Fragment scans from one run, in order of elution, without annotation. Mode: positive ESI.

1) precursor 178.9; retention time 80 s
big peaks [>30%] | 101.0
mid-size peaks [10-30%] | 163.0; 140.0; 140.0; 139.0; 117.0; 100.1
small peaks [<10%] | 166.1; 147.0; 146.0; 141.0; 139.5; 138.0; 135.0; 118.0; 116.0; 108.0; 107.0; 103.0; 102.0; 100.0; 90.5

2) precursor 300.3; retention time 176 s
big peaks [>30%] | 300.3
small peaks [<10%] | 300.6; 300.2; 277.1; 276.0; 275.3; 271.9; 265.1; 264.7; 264.2; 263.7; 258.0; 220.0; 215.0; 200.9; 200.9; 199.1; 185.0; 171.1; 171.1; 140.1; 111.1

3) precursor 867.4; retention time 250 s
big peaks [>30%] | 453.2
mid-size peaks [10-30%] | 455.2; 454.2
small peaks [<10%] | 820.0; 805.7; 784.7; 782.8; 777.2; 760.3; 729.0; 585.8; 456.2; 438.2; 437.2; 355.8; 267.1; 252.4; 217.1

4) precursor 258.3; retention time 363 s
big peaks [>30%] | 258.3
mid-size peaks [10-30%] | 215.5; 117.1; 95.8
small peaks [<10%] | 256.3; 242.2; 236.9; 235.0; 231.5; 219.1; 219.1; 214.9; 203.4; 200.9; 198.9; 189.2; 183.9; 182.2; 174.0; 174.0; 141.1; 128.9

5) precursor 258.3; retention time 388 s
big peaks [>30%] | 258.3
mid-size peaks [10-30%] | 256.3
small peaks [<10%] | 258.4; 258.2; 256.3; 249.6; 224.2; 218.9; 214.9; 214.6; 208.0; 200.0; 189.2; 149.9; 137.1; 127.1; 126.7; 121.1; 109.1; 103.1; 79.5; 50.9

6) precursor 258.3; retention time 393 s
big peaks [>30%] | 258.3; 256.3
mid-size peaks [10-30%] | 256.3
small peaks [<10%] | 237.0; 216.9; 208.9; 208.2; 207.2; 181.7; 175.7; 153.0; 144.0; 130.0; 118.1; 113.1; 109.5; 100.5; 96.7

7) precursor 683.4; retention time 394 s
big peaks [>30%] | 683.4
mid-size peaks [10-30%] | 683.2
small peaks [<10%] | 683.1; 635.8; 634.8; 597.3; 560.3; 559.3; 453.9; 420.2; 375.2; 371.2; 283.1; 277.1

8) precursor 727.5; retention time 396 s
big peaks [>30%] | 727.5
small peaks [<10%] | 727.7; 727.6; 723.5; 674.3; 654.7; 641.7; 634.2; 632.8; 618.8; 612.8; 611.2; 605.3; 550.8; 480.8; 471.8; 384.8; 337.4; 331.2; 315.2; 226.9; 215.1

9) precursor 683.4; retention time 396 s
big peaks [>30%] | 683.4
small peaks [<10%] | 683.5; 683.2; 643.7; 642.5; 623.2; 622.2; 618.7; 597.3; 559.3; 555.4; 520.6; 406.1; 391.8; 331.0; 323.2; 227.9; 221.1; 220.9; 197.1

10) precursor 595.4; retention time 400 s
big peaks [>30%] | 595.4
small peaks [<10%] | 595.5; 595.2; 592.5; 569.8; 549.2; 548.3; 533.8; 531.1; 522.8; 517.2; 509.3; 395.9; 371.2; 360.4; 350.8; 348.8; 297.9; 243.1; 227.0; 226.9; 207.1

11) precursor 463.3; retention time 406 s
big peaks [>30%] | 463.3
mid-size peaks [10-30%] | 419.2
small peaks [<10%] | 452.7; 433.2; 424.2; 423.2; 415.0; 414.8; 383.2; 378.2; 350.9; 301.1; 301.0; 300.9; 253.1; 242.9; 227.0; 215.1; 188.1; 185.1; 156.1

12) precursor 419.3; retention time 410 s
big peaks [>30%] | 419.3
mid-size peaks [10-30%] | 419.2
small peaks [<10%] | 419.6; 419.4; 417.2; 410.3; 403.0; 401.3; 397.2; 372.8; 370.9; 356.8; 350.9; 333.2; 296.6; 293.2; 286.3; 223.9; 164.0; 140.1; 127.1; 111.0

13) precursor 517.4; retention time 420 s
big peaks [>30%] | 517.4
small peaks [<10%] | 499.8; 481.8; 478.0; 469.9; 445.5; 419.2; 379.9; 359.3; 328.9; 283.9; 227.0; 226.1

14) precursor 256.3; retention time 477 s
big peaks [>30%] | 256.3
mid-size peaks [10-30%] | 102.1
small peaks [<10%] | 250.9; 233.5; 231.6; 231.2; 231.1; 230.9; 197.9; 192.1; 189.2; 179.1; 179.0; 165.0; 161.0; 158.9; 135.1; 132.9; 120.0; 79.0

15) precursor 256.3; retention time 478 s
big peaks [>30%] | 256.3
small peaks [<10%] | 224.2; 214.0; 213.1; 211.4; 211.2; 207.2; 199.5; 197.0; 173.8; 157.1; 156.1; 142.1; 133.1; 110.3; 104.8; 70.1

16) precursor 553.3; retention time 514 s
big peaks [>30%] | 553.3
mid-size peaks [10-30%] | 550.5
small peaks [<10%] | 551.2; 551.2; 519.3; 513.2; 472.3; 465.0; 429.0; 419.2; 417.0; 398.9; 384.8; 381.3; 338.9; 337.2; 288.9; 282.9; 281.9; 271.1; 264.1; 119.1

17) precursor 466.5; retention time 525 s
big peaks [>30%] | 466.5
small peaks [<10%] | 466.8; 466.5; 466.3; 466.2; 430.2; 422.8; 405.0; 397.8; 396.2; 353.3; 334.1; 278.2; 243.9; 242.3; 239.1; 233.0; 227.0; 183.0; 135.1; 126.0

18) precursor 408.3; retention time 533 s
big peaks [>30%] | 266.2; 250.2; 221.2
mid-size peaks [10-30%] | 406.3; 406.3; 267.2; 249.2; 248.2; 236.2; 222.2; 211.0; 153.7
small peaks [<10%] | 371.2; 366.9; 362.3; 246.9; 192.1; 179.6; 166.1; 165.1; 156.1; 155.0

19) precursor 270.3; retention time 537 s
big peaks [>30%] | 270.3
small peaks [<10%] | 270.7; 270.4; 256.9; 244.9; 229.2; 219.6; 203.6; 196.5; 181.1; 133.0; 124.1; 97.1

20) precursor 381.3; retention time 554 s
big peaks [>30%] | 381.3
small peaks [<10%] | 381.2; 381.0; 378.3; 373.3; 345.0; 331.2; 317.4; 316.3; 301.6; 295.2; 283.9; 264.9; 243.9; 241.0; 236.0; 229.8; 222.3; 219.9; 215.0; 155.2; 136.9

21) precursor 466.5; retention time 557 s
big peaks [>30%] | 466.5
small peaks [<10%] | 466.4; 466.2; 450.5; 408.3; 333.2; 320.8; 266.1; 242.3; 227.0; 220.9; 128.1; 107.5

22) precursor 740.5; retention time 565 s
big peaks [>30%] | 381.3; 195.0
mid-size peaks [10-30%] | 549.5; 490.3; 430.9; 385.2; 383.3; 382.3; 362.9; 226.9; 200.9; 197.0
small peaks [<10%] | 738.9; 737.4; 609.8; 572.5; 470.8; 398.8; 304.9; 238.8; 159.0; 129.6

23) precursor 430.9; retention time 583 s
big peaks [>30%] | 227.0
mid-size peaks [10-30%] | 431.2; 362.9; 246.9; 164.8; 159.0
small peaks [<10%] | 431.2; 430.8; 429.3; 428.7; 411.9; 392.0; 391.8; 320.9; 311.3; 295.0; 227.9; 226.9; 184.1; 156.9

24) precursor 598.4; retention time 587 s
big peaks [>30%] | 598.4
mid-size peaks [10-30%] | 362.9
small peaks [<10%] | 598.6; 598.5; 596.6; 596.4; 596.3; 595.5; 595.4; 593.1; 578.5; 562.8; 555.5; 465.3; 455.3; 431.9; 430.9; 336.2; 232.6; 226.9; 223.2; 166.1

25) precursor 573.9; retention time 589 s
big peaks [>30%] | 573.9; 572.2; 569.4; 565.9; 563.4; 519.9; 506.2; 506.1; 493.1; 439.2; 420.3; 359.2; 299.1; 252.9

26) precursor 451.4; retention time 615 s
big peaks [>30%] | 451.4
mid-size peaks [10-30%] | 381.3
small peaks [<10%] | 451.3; 413.3; 402.2; 351.2; 317.9; 313.2; 312.3; 249.1; 227.0; 206.1; 176.9; 167.8; 162.9; 159.0; 91.0

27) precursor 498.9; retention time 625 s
big peaks [>30%] | 227.0
mid-size peaks [10-30%] | 497.3; 496.6; 495.6; 362.9; 286.0; 248.0; 159.0
small peaks [<10%] | 496.3; 472.3; 466.8; 413.0; 360.3; 294.9; 293.9; 252.9; 228.0; 184.9; 162.9

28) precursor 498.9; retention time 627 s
big peaks [>30%] | 227.0
mid-size peaks [10-30%] | 496.8; 496.3; 495.6; 430.9; 362.9; 294.9; 229.0; 159.0
small peaks [<10%] | 499.2; 498.9; 498.5; 496.6; 495.6; 388.9; 386.9; 320.9; 293.0; 228.0; 227.0; 152.7; 111.2

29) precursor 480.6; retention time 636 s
big peaks [>30%] | 480.5
small peaks [<10%] | 479.0; 447.1; 431.4; 426.4; 417.1; 378.4; 374.9; 346.8; 342.2; 333.8; 320.9; 256.3; 242.3; 214.3; 209.1; 159.0

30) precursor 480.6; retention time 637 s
big peaks [>30%] | 480.5
small peaks [<10%] | 480.4; 480.2; 478.8; 478.5; 477.3; 453.9; 447.1; 385.2; 368.4; 345.0; 327.2; 286.8; 256.3; 227.0; 204.7; 180.2

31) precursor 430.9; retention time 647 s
big peaks [>30%] | 227.0
mid-size peaks [10-30%] | 362.9; 159.0
small peaks [<10%] | 430.8; 429.3; 320.9; 311.3; 228.0

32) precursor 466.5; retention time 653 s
big peaks [>30%] | 466.5
small peaks [<10%] | 466.7; 466.3; 464.5; 464.3; 463.3; 354.3; 252.9; 242.3; 240.3; 227.7; 227.0; 184.9; 159.0

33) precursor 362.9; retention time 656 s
big peaks [>30%] | 227.0; 159.0
mid-size peaks [10-30%] | 361.2
small peaks [<10%] | 363.3; 363.2; 362.7; 361.2; 361.1; 360.3; 360.2; 308.9; 268.0; 212.5; 161.0; 160.0; 159.6; 91.0; 78.0

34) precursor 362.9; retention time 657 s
big peaks [>30%] | 227.0; 159.0
mid-size peaks [10-30%] | 363.3
small peaks [<10%] | 363.1; 361.3; 361.2; 361.2; 361.1; 360.4; 322.1; 286.3; 263.1; 229.1; 227.9; 167.7; 161.0; 140.0; 91.0; 74.5; 50.7

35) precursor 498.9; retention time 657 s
big peaks [>30%] | 227.0
mid-size peaks [10-30%] | 497.3; 496.6; 495.6; 362.9; 294.9; 228.9; 159.0
small peaks [<10%] | 496.3; 431.9; 430.9; 388.9; 266.0; 263.1; 254.3; 252.9; 250.8; 245.2; 229.0; 184.9; 182.9

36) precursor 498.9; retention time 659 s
big peaks [>30%] | 227.0
mid-size peaks [10-30%] | 362.9; 320.9; 159.0
small peaks [<10%] | 497.3; 495.6; 430.9; 388.9; 294.9; 268.3; 228.0; 184.9

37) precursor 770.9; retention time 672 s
big peaks [>30%] | 566.9; 498.9; 430.9; 362.9; 227.0
mid-size peaks [10-30%] | 770.9; 704.6; 702.9; 634.9; 499.9; 312.2; 294.9; 228.0; 159.0
small peaks [<10%] | 768.9; 767.5; 703.9; 500.9; 431.9; 350.2; 299.4; 243.2

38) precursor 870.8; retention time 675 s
big peaks [>30%] | 227.0
mid-size peaks [10-30%] | 871.0; 867.5; 839.1; 770.8; 702.9; 634.9; 567.9; 566.9; 543.4; 498.9; 430.9; 362.9; 294.9; 171.1; 159.0
small peaks [<10%] | 839.9; 815.2; 809.9; 362.3; 160.0; 91.0

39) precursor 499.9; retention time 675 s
big peaks [>30%] | 227.0
mid-size peaks [10-30%] | 362.9; 159.0
small peaks [<10%] | 497.6; 497.3; 496.8; 496.7; 432.9; 389.9; 388.8; 363.9; 320.9; 318.9; 298.0; 294.9; 242.3; 229.0; 227.9; 185.9; 160.0; 91.0

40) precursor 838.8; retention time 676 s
big peaks [>30%] | 226.9
mid-size peaks [10-30%] | 702.9; 634.9; 566.9; 430.9; 362.9; 229.0; 159.0
small peaks [<10%] | 836.8; 757.7; 636.9; 622.8; 498.9; 474.8; 431.9; 423.0; 375.2; 367.2; 308.3; 289.3; 268.0; 189.0

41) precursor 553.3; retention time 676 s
big peaks [>30%] | 498.3; 497.3
mid-size peaks [10-30%] | 550.6; 441.2; 216.9
small peaks [<10%] | 553.6; 553.3; 551.6; 550.5; 508.6; 499.3; 489.1; 464.5; 443.2; 442.2; 371.2; 291.1; 287.2; 271.3; 254.3; 252.2; 227.0

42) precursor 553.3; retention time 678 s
big peaks [>30%] | 497.3
mid-size peaks [10-30%] | 498.3; 441.2
small peaks [<10%] | 551.6; 550.6; 499.3; 495.3; 442.2; 385.2; 226.9

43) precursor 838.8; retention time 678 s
big peaks [>30%] | 566.9; 227.0
mid-size peaks [10-30%] | 702.9; 634.9; 430.9; 362.9; 159.0
small peaks [<10%] | 838.6; 770.9; 766.5; 562.8; 498.9; 469.9; 447.3; 431.9; 416.8; 311.9; 307.2; 294.9; 225.7; 91.0; 82.6

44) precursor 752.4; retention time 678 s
big peaks [>30%] | 711.4; 710.4; 709.4
mid-size peaks [10-30%] | 749.7; 749.5; 712.4; 634.9; 536.8; 229.0; 227.0; 209.1
small peaks [<10%] | 710.7; 695.3; 621.5; 557.2; 544.9; 495.3; 460.0; 413.9; 301.2; 253.9; 159.0

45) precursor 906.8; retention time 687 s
big peaks [>30%] | 634.9; 362.9; 227.0
mid-size peaks [10-30%] | 904.6; 839.8; 838.8; 770.9; 702.9; 635.9; 631.2; 581.2; 569.5; 566.9; 565.2; 555.2; 537.2; 498.9; 430.9; 302.2; 294.9; 232.1; 159.0

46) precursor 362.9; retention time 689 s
big peaks [>30%] | 227.0; 159.0
small peaks [<10%] | 363.2; 361.2; 361.2; 360.4; 321.2; 286.3; 267.2; 245.0; 242.9; 227.9; 226.7; 184.9; 158.9; 154.9

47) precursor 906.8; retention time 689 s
big peaks [>30%] | 634.9; 362.9; 227.0
mid-size peaks [10-30%] | 903.7; 903.6; 886.6; 839.5; 838.9; 770.9; 703.9; 702.9; 661.3; 641.2; 632.2; 631.2; 566.9; 555.2; 479.3; 437.2; 430.9; 294.9
small peaks [<10%] | 539.2

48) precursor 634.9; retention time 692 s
big peaks [>30%] | 430.9; 362.9; 227.0; 159.0
mid-size peaks [10-30%] | 499.9; 498.9; 431.9; 428.9; 363.9
small peaks [<10%] | 615.5; 567.9; 567.0; 563.5; 512.2; 510.6; 500.4; 294.9; 277.2; 266.0; 256.5; 160.0; 136.7

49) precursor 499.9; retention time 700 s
big peaks [>30%] | 227.0
mid-size peaks [10-30%] | 496.6; 362.9; 159.0
small peaks [<10%] | 497.6; 497.3; 496.8; 466.3; 456.5; 430.9; 388.9; 363.1; 320.9; 297.0; 228.0; 227.0; 163.0; 108.9; 61.3

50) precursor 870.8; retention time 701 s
big peaks [>30%] | 227.0
mid-size peaks [10-30%] | 702.9; 566.9; 430.9; 362.9; 159.0
small peaks [<10%] | 870.9; 832.3; 737.4; 634.9; 622.6; 592.8; 568.9; 533.2; 530.8; 498.9; 461.3; 431.9; 319.2; 294.9; 174.9; 54.0

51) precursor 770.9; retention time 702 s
big peaks [>30%] | 566.9; 498.9; 430.9; 362.9; 227.0
mid-size peaks [10-30%] | 702.9; 634.9; 566.9; 499.9; 159.0
small peaks [<10%] | 770.9; 724.5; 705.8; 703.9; 636.9; 567.9; 431.9; 406.9; 294.9; 228.0; 216.9; 187.1

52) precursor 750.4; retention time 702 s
big peaks [>30%] | 711.4; 709.4
mid-size peaks [10-30%] | 747.9; 717.0; 713.4; 712.4; 710.5; 710.4; 545.3; 420.9; 257.0; 227.0; 159.0
small peaks [<10%] | 746.6; 693.3; 548.4; 494.6; 472.9; 453.9; 391.4; 306.9; 295.9

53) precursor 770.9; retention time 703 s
big peaks [>30%] | 634.9; 566.9; 498.9; 430.9; 227.0
mid-size peaks [10-30%] | 362.9; 263.1; 159.0
small peaks [<10%] | 718.8; 702.9; 567.9; 500.9; 473.1; 295.0; 293.0; 264.2; 250.9; 216.9; 207.2; 161.0; 141.8; 121.1

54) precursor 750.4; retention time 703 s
big peaks [>30%] | 711.4; 710.4; 709.4
mid-size peaks [10-30%] | 750.5; 748.9; 746.8; 746.2; 712.4; 710.5; 692.9; 583.9; 362.9; 227.0
small peaks [<10%] | 747.9; 712.5; 681.8; 510.6; 505.3; 495.6; 352.9; 228.0; 49.2

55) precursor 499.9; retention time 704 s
big peaks [>30%] | 227.0
mid-size peaks [10-30%] | 362.9; 159.0
small peaks [<10%] | 498.4; 497.6; 497.4; 496.6; 496.3; 430.9; 294.9; 268.3; 251.2; 230.9; 229.0; 228.1; 228.0; 218.9; 161.0

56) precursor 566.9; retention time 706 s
big peaks [>30%] | 430.9; 362.9; 227.0; 159.0
mid-size peaks [10-30%] | 566.9; 566.6; 498.9; 430.8; 386.6; 363.9; 294.9; 228.0; 157.0
small peaks [<10%] | 490.9; 431.0; 364.9; 346.8; 230.9; 184.9; 163.0; 145.9; 102.4

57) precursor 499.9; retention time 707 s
big peaks [>30%] | 227.0; 159.0
mid-size peaks [10-30%] | 497.6; 496.6; 362.9; 294.9; 228.0
small peaks [<10%] | 497.3; 452.3; 435.1; 391.0; 388.9; 363.9; 320.9; 252.9; 226.9; 206.2; 184.9

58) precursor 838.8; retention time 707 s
big peaks [>30%] | 227.0
mid-size peaks [10-30%] | 702.9; 634.9; 566.9; 430.9; 362.9; 159.0
small peaks [<10%] | 838.8; 771.8; 770.9; 703.8; 656.8; 569.0; 567.9; 498.9; 465.2; 423.2; 310.1; 294.9; 285.1; 229.0; 228.0

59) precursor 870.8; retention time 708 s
big peaks [>30%] | 593.3; 362.9; 227.0
mid-size peaks [10-30%] | 595.3; 594.3; 533.3; 498.9; 430.9; 229.0; 228.0; 160.0; 159.0
small peaks [<10%] | 867.6; 693.1; 634.9; 591.3; 567.9; 566.8; 545.5; 534.3; 494.6; 203.1

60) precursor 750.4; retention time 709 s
big peaks [>30%] | 711.4; 710.4; 709.4
mid-size peaks [10-30%] | 712.4
small peaks [<10%] | 713.4; 695.3; 693.3; 227.0

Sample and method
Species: Cyanobacteria
MS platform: maXis
Preparation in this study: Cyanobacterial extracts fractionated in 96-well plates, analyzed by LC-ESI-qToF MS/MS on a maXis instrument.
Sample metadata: method: LC-ESI-qToF MS/MS, maXis
Title: Cyanobacteria
Accession: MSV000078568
